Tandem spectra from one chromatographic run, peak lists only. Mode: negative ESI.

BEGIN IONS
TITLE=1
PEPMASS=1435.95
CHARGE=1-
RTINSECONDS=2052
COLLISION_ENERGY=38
417.39 3
575.28 3
593.30 3
815.45 15
829.47 81
830.53 7
843.49 100
844.49 9
857.58 26
1153.74 3
1171.63 20
1185.70 6
1199.70 6
END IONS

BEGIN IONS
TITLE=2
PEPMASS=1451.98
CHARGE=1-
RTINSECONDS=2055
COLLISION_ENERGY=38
417.25 6
565.28 3
593.29 7
594.38 4
829.49 83
830.49 90
831.50 16
857.51 77
858.54 100
859.53 20
1146.69 6
1168.72 10
1185.66 9
1186.70 26
1187.84 7
1214.86 5
END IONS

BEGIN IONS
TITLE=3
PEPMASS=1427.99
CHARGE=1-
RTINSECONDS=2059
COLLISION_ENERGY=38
407.29 4
417.23 26
435.33 13
671.41 93
699.44 100
727.47 8
755.47 8
807.45 25
832.47 3
835.43 32
1145.75 5
END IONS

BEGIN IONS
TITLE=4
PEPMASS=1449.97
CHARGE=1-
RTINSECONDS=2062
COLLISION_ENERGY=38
417.26 4
565.27 3
593.30 7
829.50 94
857.49 100
1145.66 3
1167.67 7
1185.67 22
1213.76 4
END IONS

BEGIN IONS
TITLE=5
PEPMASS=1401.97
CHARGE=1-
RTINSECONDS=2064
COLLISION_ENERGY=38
391.35 4
407.27 7
409.25 7
417.41 29
435.34 15
643.38 4
644.74 5
645.44 38
671.41 100
672.86 31
673.64 66
699.45 49
701.47 7
727.43 8
729.55 7
755.47 3
781.48 14
807.42 32
808.60 8
809.51 25
835.48 13
1119.50 9
END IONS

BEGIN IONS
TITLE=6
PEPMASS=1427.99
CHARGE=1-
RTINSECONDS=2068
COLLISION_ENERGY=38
407.26 4
417.26 27
435.28 13
671.41 89
699.45 100
727.58 7
755.49 8
807.56 25
835.43 29
1145.75 6
END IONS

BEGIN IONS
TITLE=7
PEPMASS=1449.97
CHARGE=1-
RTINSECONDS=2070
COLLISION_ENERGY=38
417.24 4
565.27 3
593.29 7
829.49 95
857.50 100
1145.63 3
1167.61 7
1185.66 23
1213.70 5
END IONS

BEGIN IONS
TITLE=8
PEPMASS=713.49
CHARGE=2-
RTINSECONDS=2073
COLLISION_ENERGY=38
253.23 21
281.26 100
282.29 10
389.25 9
417.26 24
581.56 35
595.46 4
881.42 3
1145.62 47
1146.67 17
1173.66 6
END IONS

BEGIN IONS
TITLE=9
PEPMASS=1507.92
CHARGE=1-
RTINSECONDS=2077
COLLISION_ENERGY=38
829.48 3
857.53 3
1449.28 8
1449.92 100
END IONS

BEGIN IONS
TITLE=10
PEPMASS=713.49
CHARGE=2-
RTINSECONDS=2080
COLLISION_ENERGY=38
253.25 20
281.26 100
282.28 10
389.24 8
417.24 23
581.57 34
595.48 4
881.39 3
1145.00 4
1145.69 39
1146.67 18
1173.66 7
END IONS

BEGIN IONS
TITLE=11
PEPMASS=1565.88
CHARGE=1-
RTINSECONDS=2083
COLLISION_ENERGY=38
1191.42 5
1449.84 77
1507.67 100
END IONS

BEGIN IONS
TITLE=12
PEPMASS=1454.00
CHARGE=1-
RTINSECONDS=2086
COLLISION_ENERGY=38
415.31 7
417.27 27
435.25 18
443.26 18
594.21 6
671.42 72
697.45 75
699.02 15
699.62 74
725.43 89
727.56 9
753.60 6
781.42 9
807.43 22
829.47 29
830.49 86
831.48 100
832.50 56
833.51 30
835.49 24
857.55 30
858.59 84
859.55 96
860.55 56
861.55 31
1169.72 6
1170.65 13
1171.63 11
1186.67 7
1187.71 26
1188.69 20
1189.76 7
1215.72 6
1216.71 7
1394.89 12
1395.98 11
END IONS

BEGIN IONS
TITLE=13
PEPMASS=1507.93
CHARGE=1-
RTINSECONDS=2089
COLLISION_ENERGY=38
829.56 3
857.62 3
1449.26 9
1449.92 100
END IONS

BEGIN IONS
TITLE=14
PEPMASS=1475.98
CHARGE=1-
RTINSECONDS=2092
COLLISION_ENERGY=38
417.17 5
565.22 6
575.34 4
593.35 10
829.48 93
830.55 8
855.45 95
857.44 100
858.60 8
883.53 95
884.56 8
1171.65 4
1185.58 10
1193.32 5
1193.92 6
1211.73 25
1212.72 4
1213.78 4
1239.74 5
END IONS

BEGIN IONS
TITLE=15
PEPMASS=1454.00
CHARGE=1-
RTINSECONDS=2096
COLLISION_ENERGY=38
407.33 4
415.32 10
417.28 38
435.38 18
443.32 12
461.25 7
671.49 83
697.48 100
699.00 14
699.62 81
725.54 97
727.47 9
753.62 8
755.41 7
781.56 8
807.39 26
829.53 26
830.63 71
831.54 67
832.48 51
833.44 34
835.42 30
857.67 23
858.57 56
859.57 80
860.54 53
861.53 28
1169.75 6
1170.76 6
1171.60 10
1186.82 12
1187.80 17
1188.65 20
1394.27 16
1395.17 30
1395.97 16
END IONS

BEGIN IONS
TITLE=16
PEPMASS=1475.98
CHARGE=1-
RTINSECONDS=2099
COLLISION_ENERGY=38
417.35 3
443.22 3
565.43 4
593.38 11
619.21 3
829.49 79
830.50 7
855.51 94
857.42 100
858.56 9
882.93 7
883.55 72
884.67 7
1171.55 5
1185.60 10
1193.63 10
1211.70 27
1212.73 5
1213.75 4
1239.74 6
END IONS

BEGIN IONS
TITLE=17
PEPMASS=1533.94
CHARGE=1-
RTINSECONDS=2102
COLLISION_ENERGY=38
1464.71 8
1465.79 6
1475.29 21
1475.94 100
1477.07 4
END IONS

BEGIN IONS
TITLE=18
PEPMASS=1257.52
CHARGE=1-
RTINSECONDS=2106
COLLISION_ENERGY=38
1163.52 10
1185.56 4
1199.50 11
1220.90 8
1221.56 100
END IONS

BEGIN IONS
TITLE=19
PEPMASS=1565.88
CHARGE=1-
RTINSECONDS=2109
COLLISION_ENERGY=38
857.72 4
1191.55 3
1192.49 3
1266.39 3
1449.06 4
1449.90 34
1450.86 42
1451.85 67
1506.76 3
1507.76 28
1508.71 79
1509.73 100
END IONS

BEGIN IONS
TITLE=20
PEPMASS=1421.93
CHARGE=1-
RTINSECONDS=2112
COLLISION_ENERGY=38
417.17 3
565.29 7
566.36 3
593.33 4
801.51 11
802.46 5
803.41 13
829.53 99
830.49 100
831.55 38
857.50 23
858.57 6
859.68 4
1141.66 4
1146.01 3
1146.81 3
1157.82 7
1158.72 11
1159.64 9
1186.65 5
1187.57 3
END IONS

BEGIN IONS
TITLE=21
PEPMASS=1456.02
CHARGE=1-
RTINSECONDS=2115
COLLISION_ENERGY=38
417.24 18
435.27 12
671.43 4
699.43 100
727.50 4
755.48 9
834.91 7
835.52 27
859.54 3
1173.53 3
END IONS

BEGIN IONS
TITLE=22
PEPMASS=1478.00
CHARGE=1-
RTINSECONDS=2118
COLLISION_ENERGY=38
593.29 5
829.48 4
857.52 100
858.50 5
885.57 3
1195.71 5
1213.77 12
END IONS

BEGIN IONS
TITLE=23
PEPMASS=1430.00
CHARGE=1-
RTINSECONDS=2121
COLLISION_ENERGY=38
409.31 4
417.25 35
418.33 4
419.38 9
435.31 15
437.39 4
671.43 57
672.48 25
673.44 70
699.45 100
700.52 30
701.59 34
727.53 4
729.61 6
755.56 7
757.55 3
807.46 22
808.59 8
809.60 22
831.69 4
832.58 7
833.54 9
834.78 10
835.58 27
836.55 7
837.48 11
1146.69 4
1147.71 7
1411.93 3
END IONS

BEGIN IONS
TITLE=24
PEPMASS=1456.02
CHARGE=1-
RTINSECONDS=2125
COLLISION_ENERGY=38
417.23 17
435.29 10
671.43 3
699.44 100
727.45 5
755.50 8
834.88 4
835.51 27
1173.81 3
END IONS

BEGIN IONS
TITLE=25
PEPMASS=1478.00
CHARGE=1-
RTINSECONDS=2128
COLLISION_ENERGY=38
593.26 5
829.50 4
857.52 100
858.53 30
885.55 4
1195.70 5
1213.74 12
1214.74 6
END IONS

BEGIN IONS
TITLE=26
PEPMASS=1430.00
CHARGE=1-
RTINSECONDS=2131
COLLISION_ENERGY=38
409.41 3
417.23 36
418.28 5
419.38 6
435.35 19
436.34 4
671.44 59
672.50 37
673.49 53
699.45 100
700.50 38
701.55 36
727.52 6
728.53 4
729.51 5
755.53 9
756.35 4
807.39 24
808.50 9
809.46 17
833.55 9
834.77 11
835.55 20
836.71 9
837.58 14
1146.81 6
1147.61 5
END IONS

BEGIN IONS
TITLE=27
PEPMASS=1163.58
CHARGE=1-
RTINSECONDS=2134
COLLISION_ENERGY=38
803.43 3
821.44 29
822.49 7
839.48 21
840.51 6
982.95 7
983.55 100
984.61 38
1001.51 69
1002.53 28
END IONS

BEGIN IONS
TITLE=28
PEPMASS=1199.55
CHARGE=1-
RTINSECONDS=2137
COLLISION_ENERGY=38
1163.55 100
END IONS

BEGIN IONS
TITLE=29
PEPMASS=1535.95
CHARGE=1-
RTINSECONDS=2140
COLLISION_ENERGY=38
857.63 5
915.41 3
1477.89 100
END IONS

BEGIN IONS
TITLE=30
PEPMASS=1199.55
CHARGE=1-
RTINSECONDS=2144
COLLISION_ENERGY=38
1163.57 100
END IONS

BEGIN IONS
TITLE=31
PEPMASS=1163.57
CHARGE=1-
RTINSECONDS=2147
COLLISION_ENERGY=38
803.54 3
821.47 24
822.56 7
839.49 18
840.44 4
983.51 100
984.53 31
1001.51 62
1002.53 21
END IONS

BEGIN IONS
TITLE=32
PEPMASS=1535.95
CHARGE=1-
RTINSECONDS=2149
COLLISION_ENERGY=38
857.54 7
1450.00 6
1450.94 5
1475.88 3
1477.30 28
1478.00 100
1479.03 4
END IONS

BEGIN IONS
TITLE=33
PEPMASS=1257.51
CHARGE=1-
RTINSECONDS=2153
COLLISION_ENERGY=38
1163.55 15
1165.57 5
1199.63 6
1201.24 18
1221.45 70
1222.63 42
1223.49 100
END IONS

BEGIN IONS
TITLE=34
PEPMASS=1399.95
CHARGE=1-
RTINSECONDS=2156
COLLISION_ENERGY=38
389.40 4
407.42 5
417.41 12
418.31 4
435.41 3
643.53 7
671.44 100
672.49 33
699.42 11
727.43 7
728.52 4
807.44 28
808.44 15
1364.28 9
END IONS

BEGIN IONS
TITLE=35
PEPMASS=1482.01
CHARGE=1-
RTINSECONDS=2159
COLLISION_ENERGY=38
594.45 4
595.49 4
699.66 5
725.62 7
829.54 11
830.49 10
831.57 6
832.52 5
857.44 35
858.61 52
859.57 50
860.56 47
861.59 7
885.55 3
886.41 6
887.49 8
888.42 5
889.38 4
1198.61 6
1215.69 5
1216.78 16
1217.71 7
1412.84 3
1413.86 5
1421.76 33
1422.82 100
1423.88 86
END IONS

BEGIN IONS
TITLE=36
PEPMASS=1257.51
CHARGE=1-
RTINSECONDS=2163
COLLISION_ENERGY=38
1163.65 9
1199.44 10
1221.44 100
END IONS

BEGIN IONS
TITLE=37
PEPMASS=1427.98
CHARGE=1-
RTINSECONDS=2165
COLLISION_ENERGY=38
407.31 6
417.33 20
435.30 11
671.47 100
672.52 20
699.44 81
700.59 20
727.62 4
755.74 9
806.08 4
807.42 22
808.48 5
832.37 6
833.77 7
835.47 28
836.49 7
1145.73 6
1369.86 4
1409.53 4
END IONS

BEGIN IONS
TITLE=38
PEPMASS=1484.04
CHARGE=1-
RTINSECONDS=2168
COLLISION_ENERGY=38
418.30 4
435.33 4
445.24 9
699.42 39
726.78 14
727.60 36
755.33 10
783.39 5
829.57 3
831.04 6
832.65 5
835.41 15
837.46 3
858.67 12
859.54 10
860.34 19
861.37 13
862.24 10
863.65 9
886.88 4
888.85 4
890.35 4
1200.90 4
1201.71 4
1219.89 6
1422.89 73
1423.82 30
1424.80 100
1425.96 72
1445.47 4
END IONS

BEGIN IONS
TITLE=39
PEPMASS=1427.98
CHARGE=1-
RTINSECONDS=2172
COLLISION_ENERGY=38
407.37 9
417.29 21
435.37 4
671.42 77
672.41 5
698.87 7
699.55 100
727.96 5
753.19 3
755.66 12
805.36 4
807.48 25
831.51 22
832.63 17
835.50 20
846.08 5
853.58 3
859.37 4
860.50 5
861.59 4
1088.47 4
1129.88 4
1161.97 5
1163.17 3
1283.84 4
1311.50 5
1368.65 10
1383.77 4
1407.21 5
1409.82 5
END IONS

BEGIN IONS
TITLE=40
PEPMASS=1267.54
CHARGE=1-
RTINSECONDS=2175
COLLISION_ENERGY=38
798.55 34
1014.62 33
1019.30 30
1033.87 34
1130.66 35
1140.33 56
1151.38 33
1195.19 36
1197.94 35
1208.61 55
1212.76 44
1229.60 27
1231.07 100
1232.21 72
1235.22 41
1250.05 67
1267.41 33
END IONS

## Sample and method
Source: Homo sapiens
Mass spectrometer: Thermo LTQ XL
Method: reversed phase C18, LC-MS/MS, Thermo LTQ XL
Treatment: untreated
Material: LAT1-4F2hc complex purified from HEK cells
Genotype: wild type
Sample: chromatography: Reversed phase; Thermo Acclaim PepMap 100 C18 (150 x 0.007 mm, 3um, 100A)
Project: LAT1-4F2hc Lipidomics
Accession: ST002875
